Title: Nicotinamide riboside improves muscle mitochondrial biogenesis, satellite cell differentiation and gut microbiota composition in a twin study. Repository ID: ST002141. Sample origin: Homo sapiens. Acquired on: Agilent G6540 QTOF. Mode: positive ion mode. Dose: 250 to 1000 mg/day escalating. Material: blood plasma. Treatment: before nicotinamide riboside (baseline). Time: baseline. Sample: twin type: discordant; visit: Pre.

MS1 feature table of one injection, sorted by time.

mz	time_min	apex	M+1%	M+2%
218.981	8.29	1.1e3	-	-
468.389	8.29	9.0e2	-	-
570.458	8.29	8.0e2	47	-
168.123	8.29	6.1e2	-	-
675.676	8.29	4.0e2	-	-
311.313	8.30	5.5e2	-	-
424.362	8.31	8.6e2	34	-
279.158	8.31	4.8e2	-	-
227.175	8.32	7.0e2	-	-
276.196	8.33	8.3e2	-	-
177.956	8.34	7.3e2	-	-
137.071	8.34	5.6e2	-	-
193.972	8.34	4.6e2	-	-
239.149	8.35	5.3e2	-	-
364.339	8.35	5.0e2	-	-
261.961	8.36	4.6e2	-	-
658.510	8.36	4.0e2	-	-
111.056	8.37	3.9e2	-	-
276.194	8.39	6.4e2	-	-
378.981	8.40	1.5e3	-	-
476.955	8.40	5.6e2	-	-
584.472	8.40	4.8e2	-	-
282.905	8.40	4.4e2	-	-
103.050	8.41	4.6e2	-	-
325.201	8.41	4.6e2	-	-
152.946	8.42	8.4e2	-	-
600.467	8.42	5.1e2	-	-
157.170	8.42	4.6e2	-	-
395.356	8.42	4.5e2	-	-
161.070	8.42	4.2e2	-	-
340.351	8.42	4.0e2	-	-
199.133	8.43	6.8e2	-	-
239.081	8.43	4.2e2	-	-
203.061	8.43	4.1e2	-	-
226.160	8.44	5.8e2	-	-
123.055	8.44	5.6e2	-	-
527.435	8.45	5.9e2	-	-
139.050	8.46	4.2e2	-	-
124.039	8.47	5.4e2	-	-
308.296	8.48	3.9e2	-	-
229.198	8.49	6.1e2	-	-
336.322	8.49	6.0e2	-	-
364.340	8.50	6.5e2	-	-
372.348	8.50	5.7e2	-	-
199.130	8.52	5.5e2	-	-
707.488	8.52	4.1e2	-	-
708.509	8.53	6.2e2	-	-
271.916	8.53	4.9e2	-	-
483.407	8.53	4.9e2	-	-
137.071	8.53	4.8e2	-	-
279.157	8.53	4.5e2	-	-
168.122	8.56	5.5e2	-	-
276.199	8.57	4.6e2	-	-
104.070	8.58	1.0e3	-	-
282.904	8.58	6.9e2	-	-
316.321	8.58	4.7e2	-	-
212.141	8.58	4.3e2	-	-
112.039	8.60	6.1e2	-	-
261.960	8.60	3.9e2	-	-
437.344	8.61	6.8e2	-	-
226.156	8.61	5.7e2	-	-
225.131	8.61	5.6e2	-	-
147.055	8.61	4.3e2	-	-
243.289	8.62	5.6e2	-	-
151.035	8.62	4.2e2	-	-
203.064	8.63	6.4e2	-	-
393.290	8.63	4.4e2	-	-
181.169	8.63	4.3e2	-	-
272.233	8.64	6.4e2	-	-
340.351	8.65	5.6e2	-	-
565.566	8.65	5.0e2	-	-
239.149	8.65	4.0e2	-	-
284.295	8.66	7.6e2	-	-
358.367	8.67	4.3e2	-	-
279.159	8.68	4.6e2	-	-
161.070	8.68	3.8e2	-	-
289.295	8.68	3.8e2	-	-
195.185	8.69	4.5e2	-	-
239.081	8.71	6.2e2	-	-
439.382	8.71	4.9e2	-	-
276.196	8.72	8.7e2	-	-
428.336	8.72	5.8e2	-	-
540.450	8.72	4.7e2	-	-
90.935	8.72	3.9e2	-	-
152.946	8.73	5.0e2	-	-
308.295	8.73	4.3e2	-	-
112.039	8.74	4.7e2	-	-
211.001	8.75	7.0e2	-	-
193.973	8.75	6.0e2	-	-
279.162	8.75	3.9e2	-	-
675.678	8.76	4.8e2	-	-
237.232	8.78	7.5e2	-	-
177.957	8.78	6.0e2	-	-
266.222	8.78	4.8e2	-	-
275.931	8.78	4.5e2	-	-
311.312	8.78	4.1e2	-	-
377.327	8.78	3.8e2	-	-
136.931	8.80	5.8e2	-	-
384.402	8.80	5.3e2	-	-
364.340	8.80	4.0e2	-	-
122.054	8.81	1.1e3	-	-
199.131	8.81	6.9e2	-	-
111.055	8.81	3.8e2	-	-
212.144	8.82	4.8e2	-	-
109.076	8.83	1.2e3	-	-
225.129	8.83	4.8e2	-	-
226.181	8.83	4.7e2	-	-
172.956	8.84	5.6e2	-	-
123.055	8.84	5.1e2	-	-
148.112	8.84	3.9e2	-	-
540.448	8.85	5.2e2	-	-
124.039	8.85	4.7e2	-	-
325.199	8.85	3.8e2	-	-
675.671	8.86	3.9e2	-	-
157.133	8.87	5.0e2	-	-
527.433	8.87	3.9e2	-	-
340.353	8.90	4.9e2	-	-
336.324	8.91	7.9e2	-	-
322.285	8.91	5.5e2	-	-
199.131	8.92	5.3e2	-	-
103.050	8.92	5.2e2	-	-
428.380	8.92	4.1e2	-	-
468.390	8.93	6.8e2	-	-
395.360	8.93	4.0e2	-	-
229.199	8.94	7.3e2	-	-
424.360	8.94	7.0e2	-	-
222.112	8.95	1.1e3	-	-
211.087	8.95	4.5e2	-	-
380.338	8.96	6.6e2	-	-
413.266	8.96	6.0e2	-	-
255.945	8.96	4.2e2	-	-
124.040	8.98	5.2e2	-	-
243.288	8.99	5.8e2	-	-
384.404	8.99	5.4e2	-	-
708.508	9.00	6.4e2	-	-
203.066	9.00	5.1e2	-	-
226.163	9.01	5.5e2	-	-
312.361	9.01	5.0e2	-	-
235.094	9.01	4.9e2	-	-
377.322	9.01	4.6e2	-	-
226.178	9.02	4.4e2	-	-
571.463	9.02	4.3e2	-	-
565.564	9.05	5.6e2	-	-
239.080	9.05	4.2e2	-	-
193.929	9.05	3.8e2	-	-
136.112	9.06	9.4e2	-	-
199.129	9.06	7.8e2	-	-
227.178	9.06	6.6e2	-	-
350.328	9.06	5.2e2	-	-
211.002	9.06	3.8e2	-	-
272.235	9.07	4.5e2	-	-
340.350	9.08	4.6e2	-	-
166.122	9.08	4.2e2	-	-
272.231	9.10	5.4e2	-	-
210.161	9.10	5.2e2	-	-
398.375	9.10	3.9e2	-	-
279.158	9.11	5.5e2	-	-
336.324	9.11	4.8e2	-	-
395.355	9.11	4.8e2	-	-
151.035	9.12	4.9e2	-	-
512.413	9.12	4.2e2	-	-
123.084	9.13	9.1e2	-	-
64.016	9.14	8.9e2	-	-
134.072	9.14	4.1e2	-	-
483.409	9.15	5.9e2	-	-
212.144	9.15	5.6e2	-	-
226.179	9.15	5.2e2	-	-
614.482	9.16	4.0e2	-	-
111.056	9.17	6.0e2	-	-
227.175	9.17	5.1e2	-	-
393.291	9.17	4.7e2	-	-
243.288	9.17	4.2e2	-	-
512.417	9.19	5.5e2	-	-
229.200	9.19	4.8e2	-	-
384.347	9.20	9.4e2	-	-
235.092	9.20	6.3e2	-	-
136.930	9.20	4.8e2	-	-
124.039	9.20	4.0e2	-	-
350.329	9.22	5.4e2	-	-
226.180	9.22	4.9e2	-	-
325.201	9.22	4.7e2	-	-
273.256	9.23	4.1e2	-	-
350.325	9.24	6.9e2	-	-
226.159	9.24	5.1e2	-	-
266.224	9.25	4.7e2	-	-
234.999	9.28	8.7e2	-	-
584.471	9.28	5.2e2	-	-
166.122	9.28	5.0e2	-	-
123.087	9.29	6.5e2	-	-
139.051	9.29	6.3e2	-	-
358.368	9.29	4.3e2	-	-
428.338	9.29	4.3e2	-	-
537.531	9.30	5.9e2	-	-
114.092	9.30	3.8e2	-	-
152.947	9.31	4.0e2	-	-
394.351	9.32	1.1e3	26	-
239.082	9.32	7.0e2	-	-
145.985	9.32	6.3e2	-	-
229.198	9.32	4.8e2	-	-
279.159	9.33	6.8e2	-	-
